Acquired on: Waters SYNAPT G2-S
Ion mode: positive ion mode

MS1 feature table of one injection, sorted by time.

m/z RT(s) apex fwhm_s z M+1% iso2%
178.123 654 4.2e2 125 - - -
240.004 654 3.5e2 149 - - -
168.114 654 3.3e2 70 - - -
558.096 654 2.3e2 45 - - -
675.516 654 2.2e2 44 - - -
382.315 658 6.1e2 173 - - -
817.660 658 5.0e2 28 - - -
445.168 658 4.5e2 97 - - -
257.101 658 3.4e2 53 - - -
577.243 658 3.3e2 20 - - -
770.849 658 3.3e2 113 - - -
292.073 658 3.2e2 57 - - -
284.330 658 3.1e2 102 - - -
345.190 658 2.9e2 45 - - -
377.179 658 2.6e2 25 - - -
185.115 662 7.8e2 247 - - -
164.144 662 5.1e2 141 - - -
360.362 662 5.0e2 122 - - -
227.127 662 4.8e2 121 - - -
489.191 662 4.2e2 105 - - -
195.124 662 3.9e2 73 - - -
350.251 662 3.7e2 82 - - -
206.191 662 3.5e2 118 - - -
747.554 662 3.4e2 40 - - -
493.225 662 3.0e2 80 - - -
249.048 662 2.5e2 56 - - -
130.160 662 2.1e2 41 - - -
582.400 665 2.9e3 15 2 63 -
429.320 665 5.2e2 61 - - -
303.104 665 4.7e2 72 - - -
329.228 665 4.6e2 149 - - -
771.608 665 4.2e2 77 1 56 -
611.190 665 4.1e2 28 - - -
235.130 665 3.5e2 48 - - -
135.092 665 3.4e2 166 - - -
221.115 665 3.2e2 36 - - -
259.094 665 3.1e2 141 - - -
153.066 665 3.0e2 40 - - -
218.919 665 2.9e2 20 - - -
251.125 665 2.2e2 28 - - -
326.888 670 5.0e2 73 - - -
834.743 670 3.0e2 60 - - -
111.092 674 9.2e2 203 - - -
109.077 674 8.0e2 146 - - -
666.822 674 5.7e2 68 - - -
139.124 674 4.4e2 97 - - -
339.159 674 2.9e2 73 - - -
125.108 678 1.5e3 230 - - -
458.270 678 8.4e2 48 - - -
224.029 678 7.7e2 80 - - -
289.156 678 6.8e2 65 - - -
385.292 678 5.0e2 158 - - -
153.103 678 4.6e2 101 - - -
293.172 678 4.3e2 116 - - -
190.109 678 3.6e2 41 - - -
338.342 678 3.5e2 89 - - -
256.263 678 3.1e2 65 - - -
120.081 678 2.8e2 56 - - -
611.420 682 1.6e3 16 2 81 -
290.074 682 8.5e2 68 - - -
153.114 682 4.3e2 73 - - -
691.498 682 4.2e2 45 - - -
286.951 682 4.2e2 76 - - -
677.467 682 4.1e2 35 - - -
167.118 682 4.0e2 154 - - -
166.109 682 4.0e2 125 - - -
788.588 682 3.8e2 53 - - -
199.095 682 3.4e2 73 - - -
262.114 682 3.0e2 33 - - -
812.748 682 2.8e2 33 - - -
150.091 682 2.6e2 61 - - -
766.765 682 2.6e2 40 - - -
127.087 682 2.3e2 16 - - -
469.387 687 1.0e3 16 - - -
373.222 687 5.4e2 76 - - -
313.163 687 4.2e2 93 - - -
832.689 687 4.1e2 16 - - -
792.766 687 3.9e2 93 - - -
706.131 687 3.4e2 36 - - -
522.595 687 2.8e2 25 - - -
649.407 687 2.8e2 28 - - -
175.098 687 1.9e2 28 - - -
201.074 690 1.4e3 243 - - -
301.162 690 1.2e3 203 - - -
213.146 690 1.1e3 258 - - -
367.151 690 9.9e2 28 - - -
405.173 690 9.6e2 243 - - -
471.287 690 7.2e2 25 - - -
384.845 690 4.9e2 65 - - -
383.125 690 4.8e2 16 - - -
702.862 690 4.7e2 61 - - -
677.478 690 4.7e2 33 - - -
121.040 690 3.9e2 133 - - -
184.113 690 3.9e2 43 - - -
104.071 690 3.8e2 141 - - -
180.102 690 3.6e2 43 - - -
165.139 690 3.6e2 81 - - -
347.131 690 3.5e2 108 - - -
282.279 690 3.3e2 36 - - -
207.125 690 2.6e2 40 - - -
